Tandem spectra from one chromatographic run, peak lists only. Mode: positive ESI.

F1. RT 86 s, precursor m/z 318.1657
Peak m/z,RA
74.9326,22
100.0498,36
102.0649,49
122.9508,22
129.0533,57
133.0872,26
174.8810,24
184.0552,22
188.1012,51
215.9589,30
219.0766,25
231.8895,34
248.9608,29
249.9368,32
251.0720,27
257.0819,36
268.9093,40
283.9194,16
293.8927,21
304.0912,27
313.9939,22
316.3633,19
316.6592,21
318.1641,999

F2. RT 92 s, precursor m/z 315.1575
Peak m/z,RA
89.0609,44
120.0836,82
123.1162,56
133.0908,58
144.0733,66
148.0597,71
159.0051,59
164.9246,82
174.0709,65
197.9941,31
205.1295,73
215.0958,49
219.0595,58
226.0689,38
226.0950,59
230.8953,58
235.2406,33
251.0502,54
251.0827,77
254.1457,66
273.1824,58
276.1087,70
280.1203,66
281.0417,65
290.8673,71
297.2335,26
299.9026,45
302.8454,26
313.1831,23
315.1566,999

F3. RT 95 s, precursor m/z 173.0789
Peak m/z,RA
82.0654,143
83.0877,128
84.9557,155
119.9558,124
122.0206,87
123.0396,132
125.9635,173
127.1083,94
131.9271,102
131.9477,132
132.0050,173
145.0729,170
149.9852,45
150.0151,580
162.0019,87
173.0785,999

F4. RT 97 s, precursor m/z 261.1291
Peak m/z,RA
83.0836,91
87.0427,112
91.0540,78
184.0728,97
205.1617,106
210.9336,124
219.0998,118
223.0600,87
232.1529,78
236.9450,160
252.9643,87
255.8630,51
259.1127,69
261.1327,999

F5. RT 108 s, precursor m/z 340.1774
Peak m/z,RA
89.0599,93
128.9826,52
133.0859,72
138.0645,87
157.0311,72
165.0375,50
181.0371,72
184.1096,62
192.0422,89
219.0593,58
241.0640,74
261.8187,68
264.9076,74
283.1743,70
301.3504,99
307.1317,56
314.2048,62
324.2236,83
330.3745,93
337.6667,33
338.3070,80
340.1791,999

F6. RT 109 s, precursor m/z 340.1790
Peak m/z,RA
140.1163,81
156.9827,87
193.0593,79
196.0688,84
225.1771,144
238.8914,76
245.9010,81
255.1171,84
269.1368,87
269.9051,110
279.8403,37
298.8614,102
302.0712,76
310.9727,79
313.1947,87
322.9041,58
323.2325,52
324.8369,71
329.2005,79
331.1545,97
331.2121,68
340.1761,999

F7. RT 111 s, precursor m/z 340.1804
Peak m/z,RA
111.0405,63
111.0722,58
131.0563,20
149.0981,56
189.0787,87
198.0866,61
219.1600,56
252.0644,19
257.1576,56
270.8413,39
271.9325,36
331.2093,34
337.3671,84
338.1854,32
340.1789,999

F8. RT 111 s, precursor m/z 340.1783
Peak m/z,RA
80.0548,36
98.9732,36
115.9603,24
144.0828,28
156.1402,25
157.0148,30
158.0821,24
163.0030,12
168.9753,39
177.1159,36
180.1087,38
258.9231,24
271.1296,31
281.0696,33
284.1797,24
300.9989,19
307.8584,31
313.2029,38
323.0143,36
323.4017,31
331.2132,44
336.9350,19
338.1782,45
340.1795,999

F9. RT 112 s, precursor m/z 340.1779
Peak m/z,RA
97.1040,72
114.1019,53
189.0419,48
192.9961,45
236.0369,47
242.9533,69
275.8549,55
278.1979,22
278.2502,32
282.8842,32
290.9088,42
325.1195,59
329.8823,58
331.2154,75
338.1666,64
338.3395,43
340.1795,999

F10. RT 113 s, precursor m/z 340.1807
Peak m/z,RA
89.0601,62
97.1017,44
107.0742,34
123.1185,28
144.0772,41
157.0903,71
190.0598,23
209.0413,36
314.7553,26
314.8710,36
321.8186,30
322.1149,42
333.2440,27
338.1715,43
340.1781,999

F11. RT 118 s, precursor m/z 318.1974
Peak m/z,RA
87.0418,63
88.0530,77
89.0594,999
102.0688,90
107.0613,70
124.0798,81
133.0846,385
146.0922,144
151.0965,48
163.0325,57
177.1106,221
197.9801,48
217.0757,55
266.9615,74
300.8751,72

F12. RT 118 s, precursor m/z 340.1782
Peak m/z,RA
79.0205,9
81.0685,19
82.0670,21
89.0606,33
97.9693,27
100.0478,21
124.0840,23
133.0876,79
182.0376,16
243.2324,19
257.9239,18
261.9132,19
277.9338,21
281.0835,19
286.9891,15
288.8976,16
293.0625,15
298.8769,19
315.1917,14
316.8566,17
327.7934,8
329.1199,9
338.0909,19
340.1793,999

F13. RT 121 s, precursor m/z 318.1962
Peak m/z,RA
80.0562,140
89.0587,999
90.0637,114
128.9845,39
133.0433,42
133.0876,611
133.1484,78
155.0945,284
159.0966,82
177.1143,121
195.1196,78
213.0624,82
213.0970,131
215.8953,55
221.1371,82
227.2071,49
239.1595,173
241.2898,36
260.0603,95
267.0723,108
275.1761,59
278.1241,163
293.8978,65
295.8751,98
297.6765,59
301.0715,85
313.2067,88

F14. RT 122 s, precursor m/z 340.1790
Peak m/z,RA
89.0615,29
131.0009,7
133.0831,6
134.0575,7
142.9935,11
149.0411,10
155.1423,9
161.1132,7
165.0304,8
166.0895,19
175.1104,8
177.0859,11
177.1093,7
189.8286,9
207.0938,14
222.1499,8
255.0693,9
293.3040,13
304.0459,8
307.8962,13
309.9172,7
322.3979,9
328.2212,8
337.6767,10
338.1743,19
340.1782,999

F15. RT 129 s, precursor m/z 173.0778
Peak m/z,RA
84.9595,201
93.0588,99
102.9712,91
108.9869,91
122.0177,199
126.9674,97
131.9296,118
132.0082,99
149.9608,48
150.0163,99
150.0735,124
151.0112,38
173.0769,999

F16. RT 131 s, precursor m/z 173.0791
Peak m/z,RA
84.9605,237
90.9011,89
112.9700,117
131.9299,65
132.0011,83
148.9762,74
150.0141,404
151.1463,74
173.0779,999

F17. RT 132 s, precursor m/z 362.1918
Peak m/z,RA
89.0607,41
102.0673,5
133.0855,36
144.0752,16
146.0936,7
166.0894,6
173.8518,6
177.1121,17
188.0996,6
210.1158,8
221.1383,5
320.8859,5
329.1764,6
331.1690,8
359.6819,32
360.1883,20
360.2483,6
360.4442,5
360.6859,7
362.1912,999

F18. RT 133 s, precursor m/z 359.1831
Peak m/z,RA
89.0599,356
115.0112,66
131.1169,68
133.0835,128
134.0909,87
145.0162,54
147.0661,64
163.0278,105
166.0900,259
174.0724,46
177.1101,203
181.0362,176
183.0782,97
188.1004,79
189.0428,71
195.0940,50
196.0836,47
207.0539,281
210.8360,59
218.1011,87
221.1420,126
225.0611,83
237.0616,64
239.1486,44
249.1264,52
251.0811,301
252.0731,68
257.1339,59
277.0957,67
311.1540,46
337.6650,63
338.2311,63
341.7173,52
347.1053,52
349.1856,55
359.1811,999

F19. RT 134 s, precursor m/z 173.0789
Peak m/z,RA
83.0463,82
92.9660,130
122.0190,169
131.9662,101
134.9407,111
142.9890,183
143.9737,154
148.9789,169
149.9407,275
150.0155,661
153.9591,145
154.9671,125
173.0801,999

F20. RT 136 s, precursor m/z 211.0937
Peak m/z,RA
109.0706,182
119.0746,104
119.9766,95
151.0997,133
166.1119,162
172.9650,224
173.9318,112
175.0291,79
179.1021,54
180.0394,153
183.1097,145
189.0412,153
190.9679,153
193.0324,129
211.0905,999

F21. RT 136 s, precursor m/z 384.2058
Peak m/z,RA
80.0530,8
87.0470,10
89.0592,33
97.0705,10
102.0676,14
124.0817,10
133.0855,67
136.9647,7
144.0785,17
145.0163,8
163.0271,10
166.0919,34
171.1346,9
177.1110,20
188.1029,8
207.0517,13
213.0348,7
218.0989,7
221.1370,14
226.0769,7
230.0887,7
235.8700,7
313.1750,7
321.0316,8
331.2190,7
343.1284,7
356.0791,9
365.1749,7
381.6938,36
382.0844,7
382.1981,21
384.2047,999

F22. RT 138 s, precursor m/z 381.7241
Peak m/z,RA
87.0428,286
89.0585,999
102.0639,85
119.0021,80
128.0643,113
130.0698,97
133.0846,598
139.0558,106
144.0779,302
145.0181,175
147.0667,111
161.0644,165
163.0299,78
166.0895,331
177.0918,130
177.1198,229
188.1019,279
189.0448,222
207.0514,151
232.1309,205
243.1439,99
277.1067,151
304.1173,97
317.0080,78
331.2178,116
332.2286,104
341.1764,99
344.2164,113
349.1976,109
350.0017,109

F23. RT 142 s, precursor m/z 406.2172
Peak m/z,RA
80.0544,68
87.0426,14
89.0594,281
90.0617,49
102.0675,73
111.0709,17
120.0784,36
124.0811,99
133.0861,228
134.0890,39
144.0771,44
145.0762,16
146.0910,21
155.1011,39
166.0910,50
177.1127,82
219.1242,16
252.0971,23
253.1147,17
275.0949,19
283.1771,33
301.8939,20
307.2291,13
318.7506,15
339.2176,13
355.1155,13
357.2304,27
359.0753,15
361.6870,19
368.8695,16
373.7376,22
397.2150,21
403.7084,41
404.2105,19
406.2188,999

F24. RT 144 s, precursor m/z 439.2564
Peak m/z,RA
80.0549,69
87.0424,75
89.0596,999
90.0650,88
107.0704,44
123.0477,41
124.0795,120
133.0859,923
134.0889,60
144.0779,263
145.0776,83
155.0992,90
166.0903,519
167.0922,48
168.1064,50
175.0982,95
176.1024,46
177.0773,72
177.1130,409
188.1060,205
199.1289,90
210.1157,75
221.1375,214
232.1302,70
239.1402,63
276.1504,42
283.1696,61
331.1709,70
379.2026,44
393.2083,47
437.2392,53
437.2928,58

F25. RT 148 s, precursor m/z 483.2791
Peak m/z,RA
80.0491,48
87.0436,39
89.0597,999
102.0673,64
107.0702,44
113.0588,67
124.0784,40
131.0721,145
133.0845,463
134.0873,63
136.1200,41
137.0476,46
144.0738,175
166.0900,399
168.0558,38
175.1004,79
177.1107,262
188.1037,128
221.1408,75
232.1308,46
233.1362,42
243.1634,52
283.1714,51
297.1173,43
341.6883,39
350.1814,45
420.2154,45
454.9111,59
477.2643,41
477.8748,42
480.2425,103
481.2514,66

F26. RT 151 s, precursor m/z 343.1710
Peak m/z,RA
89.0547,43
111.0784,29
113.9637,37
119.0835,69
121.0637,33
146.0886,37
147.0727,22
163.0792,62
171.1152,48
173.1295,50
178.0849,37
199.0654,32
204.8890,49
216.0538,45
218.0853,26
218.0952,40
229.1184,55
244.1418,65
266.1853,43
271.8590,36
287.0667,58
302.1725,48
307.0975,39
307.1761,42
313.1016,42
319.0640,69
320.8836,43
328.1544,62
330.8778,48
331.2168,56
334.1685,71
341.1515,160
343.1718,999

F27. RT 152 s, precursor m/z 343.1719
Peak m/z,RA
97.0610,30
97.0996,53
132.1009,30
150.0519,45
159.0780,42
160.1114,27
174.0659,37
174.9842,33
201.0746,45
207.0934,43
212.0704,23
225.1095,69
236.1211,84
262.0462,50
275.9837,33
276.1530,36
280.8939,37
289.1884,91
301.1076,48
306.1771,20
310.1412,35
321.2293,52
323.1741,72
327.1756,26
341.1714,92
341.2331,46
343.1681,999

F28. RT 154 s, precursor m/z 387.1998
Peak m/z,RA
84.0799,55
89.0572,59
102.0691,83
109.1016,91
138.0791,91
152.0741,67
166.0879,116
173.0510,69
186.0324,57
192.1087,65
193.1371,79
200.1268,75
229.0392,55
234.1208,55
243.1105,67
252.0962,53
255.1314,57
259.0552,91
260.0438,57
260.1393,57
261.1338,101
261.1560,53
264.9198,65
271.1482,65
273.2154,57
283.1648,107
306.0186,71
318.1365,57
326.2067,65
345.1157,61
367.1163,97
368.1493,83
368.6801,67
369.1703,83
385.2198,152
387.1971,999

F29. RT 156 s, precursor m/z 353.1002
Peak m/z,RA
101.0592,168
105.0688,116
120.0743,224
137.0649,168
151.0771,168
152.1480,146
161.0990,172
168.0553,138
177.1244,112
178.0172,151
179.0817,155
193.1412,245
198.0895,129
205.1285,121
209.1127,168
220.1273,142
221.0098,198
225.0130,125
229.1066,142
235.1029,177
239.1496,116
251.1270,129
259.1673,134
283.1739,181
287.1606,202
291.1204,409
293.1261,172
299.1935,146
309.0636,151
311.0779,142
315.2338,172
335.2189,125
337.2402,168
351.0931,138
351.1403,594
353.1025,999

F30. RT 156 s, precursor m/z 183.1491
Peak m/z,RA
75.0273,146
97.9665,142
113.9600,163
115.9787,111
117.9751,160
125.0760,87
141.9565,83
142.0359,104
156.1399,999
159.9702,295
177.9785,87
183.1460,506

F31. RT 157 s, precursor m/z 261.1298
Peak m/z,RA
81.0433,68
102.0921,84
121.0996,92
145.0634,46
169.0525,147
172.9415,71
182.0804,125
202.1096,92
217.0856,106
224.1663,35
225.0380,76
226.1523,114
234.0077,95
236.9351,57
239.0782,57
242.1744,81
259.1144,76
261.1310,999

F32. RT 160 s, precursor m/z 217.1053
Peak m/z,RA
119.0585,66
140.1387,35
170.9500,52
181.1567,114
191.0088,79
192.9970,54
200.9439,66
217.1036,999

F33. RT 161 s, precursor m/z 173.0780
Peak m/z,RA
84.9605,129
99.0031,101
136.9581,117
148.9724,48
150.0202,306
153.0034,125
167.0213,165
173.0766,999

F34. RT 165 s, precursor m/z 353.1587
Peak m/z,RA
81.0704,118
84.0831,89
93.0683,109
95.0477,57
105.0712,79
107.0866,89
109.1100,106
121.0665,72
127.0782,84
131.0834,89
136.1163,76
151.1103,89
154.0527,91
161.1337,89
166.0514,113
166.0896,106
179.1048,64
180.0786,72
181.1374,64
183.0883,143
193.1306,109
203.1802,69
210.0732,64
213.2654,153
218.0778,64
225.0726,57
249.1124,81
261.1517,67
277.0845,59
279.1215,74
295.1553,69
334.2422,84
335.1714,57
351.1768,72
351.2085,150
353.1596,999

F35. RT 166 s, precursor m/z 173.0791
Peak m/z,RA
86.0967,153
90.9022,111
136.0793,153
139.1136,162
149.9378,120
149.9592,120
150.0151,217
155.0504,176
156.0694,116
163.0781,153
173.0799,999

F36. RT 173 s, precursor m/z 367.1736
Peak m/z,RA
86.0945,44
89.0573,33
93.0686,74
95.0802,39
100.0750,43
120.0824,57
143.1077,40
165.1204,34
167.1377,34
171.0145,40
185.0436,33
187.1142,39
193.0822,37
224.0715,70
241.0867,52
246.0963,44
247.1293,117
251.0684,67
253.1922,34
265.1074,37
269.1354,93
293.1300,46
307.1132,46
307.1518,441
308.1498,89
309.1606,43
338.2145,34
347.1741,50
353.8413,53
358.1903,69
365.1236,64
365.1687,77
365.1834,83
365.2199,56
365.2901,60
367.1726,999

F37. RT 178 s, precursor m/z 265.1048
Peak m/z,RA
105.0711,54
133.0670,47
155.9144,49
184.9315,51
190.1305,92
193.9523,39
220.1710,20
265.1062,999

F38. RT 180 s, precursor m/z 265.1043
Peak m/z,RA
87.0460,97
95.0849,100
103.0524,75
128.0585,69
133.0632,106
155.1212,103
198.9912,75
219.1815,75
224.1645,94
240.0241,87
241.0927,63
248.9494,157
259.1136,100
265.1053,999

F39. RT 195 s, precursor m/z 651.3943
Peak m/z,RA
89.0616,19
112.0676,9
113.0941,9
133.0845,15
143.0337,22
151.1510,9
155.0680,10
164.1238,10
171.1389,14
199.1227,8
225.0029,8
265.1624,9
265.8555,9
333.0485,9
343.1302,13
353.1758,16
355.1317,11
355.1963,8
415.2153,11
448.7258,10
498.0021,10
507.2802,13
528.7961,8
558.1893,8
588.8637,14
589.3494,8
591.3469,8
593.2823,9
604.2876,8
614.3428,13
626.6659,8
636.1380,8
648.2711,18
648.3210,12
649.3772,40
651.3941,999

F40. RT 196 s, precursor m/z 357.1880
Peak m/z,RA
81.0657,21
109.0992,26
159.1256,27
249.0099,25
283.1954,23
355.1336,57
355.1910,21
355.2454,999
357.1875,890

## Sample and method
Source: Homo sapiens
Instrument: maXis
Study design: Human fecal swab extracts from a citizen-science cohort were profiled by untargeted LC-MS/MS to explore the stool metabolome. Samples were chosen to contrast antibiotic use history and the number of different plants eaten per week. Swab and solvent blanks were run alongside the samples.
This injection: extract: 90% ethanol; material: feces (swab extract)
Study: AMG 500 09202016
